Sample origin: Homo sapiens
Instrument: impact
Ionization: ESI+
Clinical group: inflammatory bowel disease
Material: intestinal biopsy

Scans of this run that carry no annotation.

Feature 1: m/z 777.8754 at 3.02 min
316.110 999
227.064 689
387.146 534
245.074 531
133.060 368
288.114 259
143.116 232
244.089 195
317.113 191
159.074 172
258.107 158
171.111 147
187.067 144
217.080 137

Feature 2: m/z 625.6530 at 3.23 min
622.021 999
623.025 578
539.999 152
624.027 90
477.984 71
558.009 64
541.001 51
475.988 46
393.965 45
455.984 42

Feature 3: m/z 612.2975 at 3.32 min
237.120 999
110.072 328
120.080 269
265.115 257
129.101 235
235.115 233
136.074 165
147.113 152
238.124 142
387.219 135
185.089 124
166.058 102
201.119 94
207.124 92

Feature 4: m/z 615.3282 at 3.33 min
613.331 999
237.123 466
110.069 250
235.116 162
129.101 137
120.078 129
201.122 125
136.075 118
387.220 85
207.120 84
185.086 76
86.097 74
167.084 74
147.112 73

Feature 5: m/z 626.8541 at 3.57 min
624.025 999
623.025 540
120.078 260
625.031 181
233.162 158
261.157 149
129.101 121
270.147 84
267.146 80
121.083 80
86.095 78
542.007 68
159.089 63
541.005 57

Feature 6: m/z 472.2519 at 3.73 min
472.252 999
469.242 160
469.743 101
89.059 51
144.074 36
133.082 28

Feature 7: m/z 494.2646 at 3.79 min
494.264 999
491.757 131
491.255 94
129.100 84

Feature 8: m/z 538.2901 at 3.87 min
538.289 999
535.281 92
535.784 60
133.084 41
536.286 33
144.076 22
218.098 19
129.103 18
177.111 18
166.090 17
84.082 14
262.127 14

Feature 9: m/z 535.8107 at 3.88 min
136.075 999

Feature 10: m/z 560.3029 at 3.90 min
560.303 999
557.293 57
557.791 56
129.099 19
558.301 19
89.061 17
177.106 15
120.079 13
188.102 12
144.073 12
133.082 11
166.087 11

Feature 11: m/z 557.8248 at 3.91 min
133.083 999
177.111 579
144.075 409
110.070 348
166.086 314
84.080 310

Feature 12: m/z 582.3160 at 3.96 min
582.315 999
579.308 86
120.079 58
89.059 50
579.801 48
133.081 47
177.109 34
84.082 32
